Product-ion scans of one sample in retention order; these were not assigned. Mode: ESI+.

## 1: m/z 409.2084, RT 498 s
peak;MZ;I
1;107.0846;9
2;135.0798;100
3;149.0949;8
4;161.0947;14
5;173.0972;9
6;175.1131;8
7;177.0922;18
8;199.1147;9
9;213.1272;8
10;227.1073;23
11;271.1635;9
12;285.1855;12
13;295.1720;12
14;313.1747;22

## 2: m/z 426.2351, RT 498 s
peak;MZ;I
1;135.0804;100
2;161.0964;25
3;173.0917;14
4;177.0922;24
5;179.1077;16
6;227.1116;29
7;267.1782;14
8;271.1638;16
9;285.1816;38
10;295.1706;32
11;313.1791;94
12;314.1819;25
13;331.1898;56
14;332.1922;17

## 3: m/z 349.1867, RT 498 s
peak;MZ;I
1;71.0486;27
2;107.0847;31
3;119.0870;35
4;121.0657;27
5;131.0873;28
6;135.0805;100
7;147.0815;74
8;159.0807;54
9;159.1156;41
10;165.0916;69
11;177.0927;29
12;227.1059;51
13;245.1155;39
14;313.1793;41

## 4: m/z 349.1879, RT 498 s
peak;MZ;I
1;93.0698;24
2;107.0878;27
3;119.0867;33
4;121.0642;26
5;135.0818;100
6;147.0815;71
7;151.0753;29
8;159.0801;59
9;165.0910;43
10;177.0887;24
11;199.1152;26
12;245.1207;27
13;313.1781;31
14;331.1964;23

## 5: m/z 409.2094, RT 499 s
peak;MZ;I
1;107.0863;9
2;135.0803;100
3;136.0835;10
4;149.0968;11
5;161.0974;14
6;173.0967;16
7;175.1118;9
8;177.0926;13
9;199.1101;9
10;227.1069;22
11;271.1664;11
12;285.1860;16
13;295.1699;10
14;313.1789;20

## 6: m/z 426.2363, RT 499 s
peak;MZ;I
1;135.0804;100
2;161.0962;21
3;173.0979;17
4;177.0912;20
5;179.1027;13
6;227.1058;30
7;267.1740;16
8;285.1848;39
9;289.1791;16
10;295.1666;37
11;313.1789;82
12;314.1836;20
13;331.1928;47
14;332.1919;13

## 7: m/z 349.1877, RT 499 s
peak;MZ;I
1;107.0853;21
2;119.0865;35
3;125.0950;21
4;135.0810;100
5;147.0807;69
6;151.0778;23
7;153.0909;27
8;159.0810;52
9;165.0913;40
10;199.1113;25
11;209.0961;24
12;227.1059;31
13;245.1176;25
14;313.1807;31

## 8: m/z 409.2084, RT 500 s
peak;MZ;I
1;107.0854;10
2;135.0799;100
3;136.0833;11
4;149.0973;10
5;161.0956;11
6;173.0967;10
7;175.1124;9
8;177.0924;18
9;199.1089;9
10;213.1268;8
11;227.1060;24
12;285.1837;13
13;295.1690;11
14;313.1794;25

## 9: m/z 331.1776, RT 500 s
peak;MZ;I
1;105.0702;9
2;119.0858;21
3;133.0671;11
4;135.0803;43
5;147.0805;81
6;148.0869;100
7;149.0933;14
8;151.0745;10
9;159.0839;10
10;161.0927;8
11;177.0870;8
12;199.1083;8
13;227.1069;13
14;313.1797;16

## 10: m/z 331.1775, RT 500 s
peak;MZ;I
1;119.0868;20
2;120.0881;6
3;121.0968;7
4;133.0655;10
5;135.0798;24
6;147.0804;100
7;148.0879;83
8;149.0931;22
9;159.0800;14
10;173.0940;6
11;199.1127;8
12;227.1073;14
13;285.1810;7
14;313.1756;14

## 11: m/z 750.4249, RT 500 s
peak;MZ;I
1;313.1808;2
2;331.1936;4
3;349.2002;100
4;350.2047;19
5;351.2162;4
6;384.2380;14
7;385.2400;4

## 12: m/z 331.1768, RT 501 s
peak;MZ;I
1;81.0681;5
2;105.0704;4
3;119.0856;19
4;133.0633;10
5;135.0810;17
6;147.0804;85
7;148.0879;100
8;149.0918;12
9;159.0782;12
10;199.1106;8
11;227.1072;10
12;245.1181;4
13;269.1910;4
14;313.1829;8

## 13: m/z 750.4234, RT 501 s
peak;MZ;I
1;331.1908;3
2;349.2004;100
3;350.2037;20
4;384.2374;13
5;385.2430;4

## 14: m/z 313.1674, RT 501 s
peak;MZ;I
1;93.0677;9
2;119.0922;12
3;121.0624;9
4;135.0796;32
5;143.0796;9
6;145.0630;9
7;159.0803;100
8;160.0851;11
9;173.0977;9
10;199.1117;15
11;209.0973;10
12;211.1078;9
13;223.1127;9
14;227.1034;28

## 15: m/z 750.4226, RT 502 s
peak;MZ;I
1;331.1901;3
2;349.2002;100
3;350.2040;21
4;351.2067;3
5;384.2354;12
6;385.2372;4

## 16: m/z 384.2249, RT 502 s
peak;MZ;I
1;135.0798;48
2;147.0814;91
3;153.0909;24
4;159.0812;100
5;165.0905;20
6;199.1091;30
7;209.0944;30
8;227.1064;23
9;245.1167;18
10;285.1798;17
11;295.1674;27
12;313.1818;66
13;314.1795;19
14;331.1892;54

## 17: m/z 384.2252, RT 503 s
peak;MZ;I
1;95.0850;18
2;135.0807;46
3;147.0808;100
4;159.0800;89
5;205.1225;19
6;209.0952;35
7;227.1083;18
8;245.1191;25
9;285.1914;27
10;295.1687;23
11;313.1801;94
12;314.1807;18
13;331.1874;67
14;349.2016;33

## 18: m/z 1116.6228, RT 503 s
peak;MZ;I
1;331.1882;4
2;332.1814;2
3;349.2015;30
4;350.2031;8
5;384.2385;100
6;385.2410;20
7;386.2447;3
8;750.4385;47
9;751.4350;25
10;752.4485;5
11;875.4532;2
12;1086.7559;2

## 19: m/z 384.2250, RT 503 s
peak;MZ;I
1;95.0846;16
2;135.0812;36
3;147.0808;100
4;153.0928;24
5;159.0813;91
6;165.0926;19
7;199.1100;22
8;209.0968;15
9;245.1193;23
10;285.1816;36
11;295.1670;39
12;313.1783;64
13;331.1908;40
14;349.2008;18

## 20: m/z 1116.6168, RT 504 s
peak;MZ;I
1;177.0627;2
2;331.1872;2
3;349.2026;20
4;350.2087;7
5;384.2372;100
6;385.2412;26
7;386.2619;2
8;750.4391;34
9;750.6606;3
10;751.4533;20
11;751.5643;8
12;752.4534;6
13;961.4488;3

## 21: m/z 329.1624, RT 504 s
peak;MZ;I
1;93.0686;10
2;119.0851;33
3;123.0802;11
4;131.0840;9
5;133.0661;11
6;135.0800;43
7;147.0808;87
8;148.0876;100
9;151.0739;8
10;159.0801;28
11;199.1125;9
12;213.1277;9
13;227.1042;14
14;313.1781;13

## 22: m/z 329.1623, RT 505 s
peak;MZ;I
1;105.0692;14
2;107.0851;17
3;119.0863;35
4;135.0801;92
5;147.0809;100
6;148.0880;87
7;151.0753;21
8;159.0800;23
9;161.0944;23
10;177.0868;14
11;199.1158;15
12;209.0917;14
13;211.1073;31
14;313.1760;24

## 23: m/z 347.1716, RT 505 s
peak;MZ;I
1;107.0845;25
2;119.0857;33
3;123.0808;31
4;135.0815;100
5;147.0802;65
6;151.0753;58
7;159.0808;63
8;165.0905;43
9;187.1127;24
10;199.1094;32
11;209.0949;37
12;227.1064;25
13;245.1172;30
14;313.1760;31

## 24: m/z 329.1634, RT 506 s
peak;MZ;I
1;81.0687;12
2;93.0691;11
3;105.0689;14
4;107.0877;14
5;119.0870;19
6;131.0861;16
7;133.1015;15
8;135.0806;100
9;147.0811;86
10;148.0887;46
11;159.0794;23
12;161.0951;23
13;211.1155;13
14;227.1075;11

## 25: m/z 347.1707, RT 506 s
peak;MZ;I
1;119.0859;39
2;121.0671;28
3;123.0797;25
4;135.0807;100
5;147.0815;60
6;151.0765;70
7;153.0922;25
8;159.0798;45
9;165.0911;56
10;169.0886;25
11;187.1118;34
12;227.1086;25
13;245.1172;24
14;313.1797;27

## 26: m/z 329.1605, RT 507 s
peak;MZ;I
1;91.0540;13
2;105.0697;16
3;107.0852;16
4;119.0875;21
5;131.0865;14
6;135.0810;100
7;147.0835;34
8;148.0893;22
9;149.0950;9
10;151.0758;8
11;159.0849;14
12;161.0966;15
13;173.0943;11
14;227.1091;9

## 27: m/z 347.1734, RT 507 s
peak;MZ;I
1;107.0856;37
2;119.0856;39
3;135.0815;94
4;147.0811;44
5;151.0756;100
6;159.0809;47
7;159.1134;26
8;165.0914;32
9;169.0862;30
10;177.0917;26
11;199.1122;26
12;209.0936;25
13;313.1786;29
14;329.1672;26

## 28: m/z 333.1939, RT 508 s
peak;MZ;I
1;69.0676;10
2;79.0537;10
3;81.0694;12
4;93.0708;31
5;105.0698;19
6;109.1060;11
7;119.0877;19
8;121.1016;100
9;135.0821;38
10;145.0979;12
11;147.0798;15
12;148.0931;10
13;159.1191;15
14;213.1289;18

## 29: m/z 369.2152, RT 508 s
peak;MZ;I
1;107.0856;46
2;109.1014;37
3;119.0869;100
4;121.1024;43
5;133.1008;30
6;135.0799;40
7;137.0970;55
8;145.1024;29
9;151.1128;29
10;175.1100;95
11;177.0903;30
12;229.1225;30
13;287.2025;34
14;297.1804;50

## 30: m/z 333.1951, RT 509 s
peak;MZ;I
1;79.0523;8
2;91.0557;11
3;93.0696;20
4;107.0856;7
5;109.1006;7
6;119.0857;22
7;121.1008;100
8;135.0823;18
9;137.0957;9
10;159.1162;13
11;175.1094;8
12;187.1121;9
13;213.1253;13
14;229.1260;8

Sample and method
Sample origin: Eremophila foliosissima
Acquired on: micrOTOF-Q II
Sample: material: leaf extract; phylogenetic clade: h12; setting: eremean
Data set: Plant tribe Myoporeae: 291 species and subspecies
